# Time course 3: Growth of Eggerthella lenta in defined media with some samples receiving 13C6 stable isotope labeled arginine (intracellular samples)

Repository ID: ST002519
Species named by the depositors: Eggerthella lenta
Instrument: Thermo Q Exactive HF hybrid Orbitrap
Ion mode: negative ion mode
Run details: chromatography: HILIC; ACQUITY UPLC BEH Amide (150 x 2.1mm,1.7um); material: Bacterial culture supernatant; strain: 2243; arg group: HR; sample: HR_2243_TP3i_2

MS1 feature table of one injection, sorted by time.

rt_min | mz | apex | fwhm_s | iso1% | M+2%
4.16 | 259.8368 | 2.9e4 | 10 | - | -
4.16 | 372.7387 | 2.6e4 | 11 | - | -
4.16 | 212.1335 | 2.2e4 | 7 | - | -
4.16 | 277.8411 | 2.0e4 | 8 | - | -
4.16 | 389.7262 | 1.6e4 | 9 | - | -
4.16 | 214.8347 | 1.5e4 | 6 | - | -
4.17 | 349.7142 | 1.1e5 | 11 | - | -
4.17 | 303.6814 | 7.0e4 | 11 | - | -
4.17 | 249.7895 | 4.2e4 | 12 | - | -
4.17 | 332.6559 | 2.9e4 | 7 | - | -
4.17 | 218.8962 | 2.7e4 | 8 | - | -
4.17 | 257.8391 | 2.5e4 | 6 | - | -
4.17 | 313.7956 | 1.9e4 | 13 | - | -
4.17 | 354.6789 | 1.6e4 | 7 | - | -
4.17 | 369.8120 | 1.6e4 | 6 | - | -
4.17 | 310.7294 | 1.5e4 | 10 | - | -
4.19 | 100.9337 | 2.0e5 | 15 | - | -
4.19 | 311.7984 | 7.2e4 | 14 | - | -
4.19 | 232.0030 | 3.6e4 | 4 | - | -
4.19 | 369.6138 | 3.1e4 | 6 | - | -
4.19 | 305.7843 | 2.6e4 | 7 | - | -
4.19 | 307.8400 | 2.6e4 | 14 | - | -
4.19 | 191.0006 | 2.2e4 | 115 | - | -
4.19 | 277.1845 | 2.1e4 | 22 | - | -
4.19 | 249.7419 | 1.9e4 | 9 | - | -
4.19 | 326.7579 | 1.7e4 | 11 | - | -
4.19 | 93.9035 | 1.6e4 | 6 | - | -
4.19 | 145.0701 | 1.6e4 | 13 | - | -
4.20 | 150.0787 | 2.0e5 | 5 | - | -
4.20 | 182.8250 | 1.5e5 | 8 | - | -
4.20 | 106.0695 | 1.5e5 | 6 | - | -
4.20 | 267.8505 | 1.2e5 | 10 | 9 | 43
4.20 | 226.8472 | 1.2e5 | 12 | - | -
4.20 | 335.6507 | 1.1e5 | 9 | - | -
4.20 | 337.6887 | 9.6e4 | 6 | - | -
4.20 | 353.7504 | 9.5e4 | 8 | - | -
4.20 | 258.7700 | 7.4e4 | 10 | - | -
4.20 | 158.8451 | 7.2e4 | 7 | - | -
4.20 | 405.7308 | 7.2e4 | 11 | - | -
4.20 | 177.8696 | 7.1e4 | 6 | - | -
4.20 | 184.8230 | 7.0e4 | 8 | - | -
4.20 | 309.8006 | 6.3e4 | 13 | - | -
4.20 | 303.7862 | 6.1e4 | 7 | - | -
4.20 | 301.6834 | 5.7e4 | 11 | - | -
4.20 | 290.6956 | 5.4e4 | 7 | - | -
4.20 | 387.7664 | 5.4e4 | 11 | - | -
4.20 | 271.8450 | 4.6e4 | 11 | - | -
4.20 | 358.6746 | 4.0e4 | 8 | - | -
4.20 | 129.0194 | 3.9e4 | 76 | - | -
4.20 | 148.9042 | 3.2e4 | 10 | - | -
4.20 | 179.8676 | 3.2e4 | 6 | - | -
4.20 | 301.7886 | 3.2e4 | 7 | - | -
4.20 | 203.9030 | 3.2e4 | 7 | - | -
4.20 | 230.0049 | 3.0e4 | 5 | - | -
4.20 | 353.7875 | 2.6e4 | 6 | - | -
4.20 | 149.0753 | 2.4e4 | 6 | - | -
4.20 | 385.6757 | 2.4e4 | 6 | - | -
4.20 | 241.7677 | 2.4e4 | 6 | - | -
4.20 | 245.7636 | 2.3e4 | 7 | - | -
4.20 | 319.8295 | 2.3e4 | 15 | - | -
4.20 | 269.7376 | 2.2e4 | 9 | - | -
4.20 | 91.0071 | 2.1e4 | 6 | - | -
4.20 | 215.7704 | 2.0e4 | 7 | - | -
4.20 | 433.6764 | 1.8e4 | 6 | - | -
4.20 | 93.9018 | 1.8e4 | 6 | - | -
4.20 | 216.8982 | 1.7e4 | 6 | - | -
4.20 | 69.4401 | 1.7e4 | 12 | - | -
4.20 | 94.4013 | 1.6e4 | 6 | - | -
4.20 | 69.4411 | 1.6e4 | 11 | - | -
4.20 | 197.8182 | 1.5e4 | 7 | - | -
4.20 | 331.1968 | 1.5e4 | 12 | - | -
4.21 | 124.9244 | 1.4e5 | 8 | - | -
4.21 | 297.7344 | 1.3e5 | 8 | - | -
4.21 | 265.8524 | 1.2e5 | 11 | - | -
4.21 | 409.1172 | 8.4e4 | 8 | 19 | 91
4.21 | 343.6824 | 6.7e4 | 6 | - | -
4.21 | 209.8450 | 5.8e4 | 9 | - | -
4.21 | 205.9010 | 5.7e4 | 7 | - | -
4.21 | 433.7139 | 5.7e4 | 7 | - | -
4.21 | 356.6770 | 4.5e4 | 9 | - | -
4.21 | 175.8717 | 3.9e4 | 5 | - | -
4.21 | 281.7551 | 3.4e4 | 10 | - | -
4.21 | 313.6873 | 3.2e4 | 5 | - | -
4.21 | 299.7320 | 3.1e4 | 6 | - | -
4.21 | 331.1866 | 2.7e4 | 23 | - | -
4.21 | 383.7130 | 2.7e4 | 5 | - | -
4.21 | 307.7449 | 2.6e4 | 6 | - | -
4.21 | 263.8132 | 2.4e4 | 9 | - | -
4.21 | 73.6727 | 2.2e4 | 8 | - | -
4.21 | 325.6643 | 2.1e4 | 8 | - | -
4.21 | 180.8423 | 2.1e4 | 9 | - | -
4.21 | 321.8275 | 2.0e4 | 12 | - | -
4.21 | 311.7405 | 1.9e4 | 7 | - | -
4.21 | 229.7673 | 1.8e4 | 10 | - | -
4.22 | 339.6864 | 2.3e5 | 7 | - | -
4.22 | 341.6844 | 2.1e5 | 6 | - | -
4.22 | 305.7656 | 1.9e5 | 8 | - | -
4.22 | 162.8412 | 9.0e4 | 6 | - | -
4.22 | 307.7636 | 8.9e4 | 7 | - | -
4.22 | 261.8160 | 8.6e4 | 10 | - | -
4.22 | 180.8271 | 7.9e4 | 8 | - | -
4.22 | 207.8470 | 5.2e4 | 9 | - | -
4.22 | 305.6795 | 3.9e4 | 11 | - | -
4.22 | 328.7555 | 3.4e4 | 10 | - | -
4.22 | 178.8442 | 3.3e4 | 6 | - | -
4.22 | 168.9314 | 3.1e4 | 7 | - | -
4.22 | 168.8417 | 2.6e4 | 8 | - | -
4.22 | 310.7507 | 2.6e4 | 9 | - | -
4.22 | 435.7118 | 2.4e4 | 7 | - | -
4.22 | 223.8607 | 2.4e4 | 9 | - | -
4.22 | 221.8627 | 2.3e4 | 9 | - | -
4.22 | 296.7774 | 2.2e4 | 3 | - | -
4.22 | 306.6892 | 2.2e4 | 5 | - | -
4.22 | 435.6740 | 2.1e4 | 6 | - | -
4.22 | 271.7354 | 1.8e4 | 8 | - | -
4.22 | 146.9715 | 1.5e4 | 31 | - | -
4.23 | 295.7367 | 2.0e5 | 8 | - | -
4.23 | 303.7671 | 1.7e5 | 14 | - | -
4.23 | 355.7483 | 1.5e5 | 7 | - | -
4.23 | 126.9224 | 1.5e5 | 9 | - | -
4.23 | 224.8493 | 1.3e5 | 11 | 11 | -
4.23 | 260.7679 | 1.2e5 | 10 | - | -
4.23 | 293.7391 | 9.3e4 | 8 | - | -
4.23 | 270.9462 | 7.7e4 | 10 | - | -
4.23 | 357.7460 | 7.3e4 | 8 | - | -
4.23 | 262.7660 | 6.2e4 | 10 | - | -
4.23 | 309.7427 | 5.8e4 | 8 | - | -
4.23 | 431.7158 | 5.6e4 | 7 | - | -
4.23 | 251.7871 | 5.2e4 | 12 | - | -
4.23 | 180.8593 | 3.9e4 | 11 | - | -
4.23 | 182.8573 | 3.7e4 | 9 | - | -
4.23 | 243.7656 | 3.5e4 | 6 | - | -
4.23 | 315.6850 | 3.0e4 | 6 | - | -
4.23 | 385.7865 | 2.9e4 | 12 | - | -
4.23 | 246.7459 | 2.9e4 | 12 | - | -
4.23 | 330.6580 | 2.5e4 | 7 | - | -
4.23 | 349.7919 | 2.4e4 | 8 | - | -
4.23 | 74.1722 | 2.2e4 | 8 | - | -
4.23 | 296.5914 | 2.2e4 | 7 | - | -
4.23 | 385.7107 | 2.1e4 | 6 | - | -
4.23 | 419.7072 | 2.1e4 | 9 | - | -
4.23 | 170.9294 | 2.0e4 | 12 | - | -
4.23 | 429.7185 | 1.9e4 | 8 | - | -
4.23 | 233.7632 | 1.8e4 | 10 | - | -
4.23 | 308.6874 | 1.7e4 | 4 | - | -
4.23 | 372.7791 | 1.5e4 | 6 | - | -
4.24 | 90.9876 | 6.2e4 | 11 | - | -
4.24 | 146.9063 | 4.1e4 | 11 | - | -
4.24 | 351.7897 | 4.0e4 | 10 | - | -
4.24 | 407.7285 | 3.8e4 | 11 | - | -
4.24 | 207.8989 | 3.5e4 | 8 | - | -
4.24 | 265.7929 | 3.4e4 | 13 | - | -
4.24 | 198.7991 | 2.9e4 | 8 | - | -
4.24 | 385.7689 | 2.3e4 | 8 | - | -
4.24 | 166.8437 | 1.7e4 | 14 | - | -
4.24 | 199.8161 | 1.6e4 | 4 | - | -
4.24 | 423.7356 | 1.6e4 | 7 | - | -
4.24 | 250.6660 | 1.6e4 | 6 | - | -
4.26 | 263.7953 | 2.3e4 | 12 | - | -
4.26 | 412.1181 | 1.7e4 | 7 | - | -
4.27 | 272.9441 | 7.4e4 | 9 | - | -
4.27 | 273.7649 | 5.9e4 | 10 | - | -
4.27 | 389.7644 | 3.6e4 | 10 | - | -
4.27 | 330.7538 | 1.7e4 | 10 | - | -
4.28 | 204.7915 | 2.3e5 | 8 | - | -
4.28 | 226.7612 | 1.0e5 | 15 | - | -
4.28 | 243.8374 | 7.7e4 | 8 | - | -
4.28 | 241.8395 | 7.4e4 | 8 | - | -
4.28 | 229.8152 | 7.0e4 | 7 | - | -
4.28 | 239.7606 | 6.6e4 | 4 | - | -
4.28 | 216.8182 | 5.6e4 | 8 | - | -
4.28 | 361.7810 | 4.6e4 | 15 | - | -
4.28 | 214.8207 | 4.2e4 | 7 | - | -
4.28 | 262.8273 | 3.9e4 | 8 | - | -
4.28 | 212.8366 | 3.7e4 | 5 | - | -
4.28 | 309.8273 | 3.4e4 | 4 | - | -
4.28 | 383.7884 | 2.6e4 | 12 | - | -
4.28 | 305.8424 | 2.4e4 | 17 | - | -
4.28 | 102.9336 | 1.9e4 | 18 | - | -
4.28 | 141.9145 | 1.5e4 | 6 | - | -
4.29 | 187.8153 | 4.3e4 | 8 | - | -
4.29 | 256.8344 | 3.6e4 | 8 | - | -
4.29 | 185.8176 | 2.8e4 | 7 | - | -
4.29 | 214.8347 | 2.4e4 | 7 | - | -
4.29 | 268.7773 | 2.1e4 | 5 | - | -
4.31 | 311.8250 | 2.0e4 | 16 | - | -
4.32 | 113.0079 | 3.9e4 | 6 | - | -
4.32 | 305.0129 | 3.1e4 | 11 | - | -
4.32 | 182.8106 | 2.8e4 | 11 | - | -
4.32 | 210.7838 | 2.6e4 | 7 | - | -
4.32 | 212.1312 | 2.4e4 | 51 | - | -
4.32 | 190.9760 | 2.4e4 | 6 | - | -
4.32 | 257.8324 | 2.2e4 | 10 | - | -
4.32 | 146.9714 | 2.1e4 | 7 | - | -
4.32 | 189.8125 | 1.6e4 | 8 | - | -
4.33 | 254.0157 | 6.8e4 | 10 | - | -
4.33 | 207.8371 | 1.7e4 | 9 | - | -
4.34 | 197.8081 | 3.1e4 | 20 | - | -
4.34 | 237.9306 | 1.7e4 | 53 | - | -
4.34 | 249.9223 | 1.7e4 | 17 | - | -
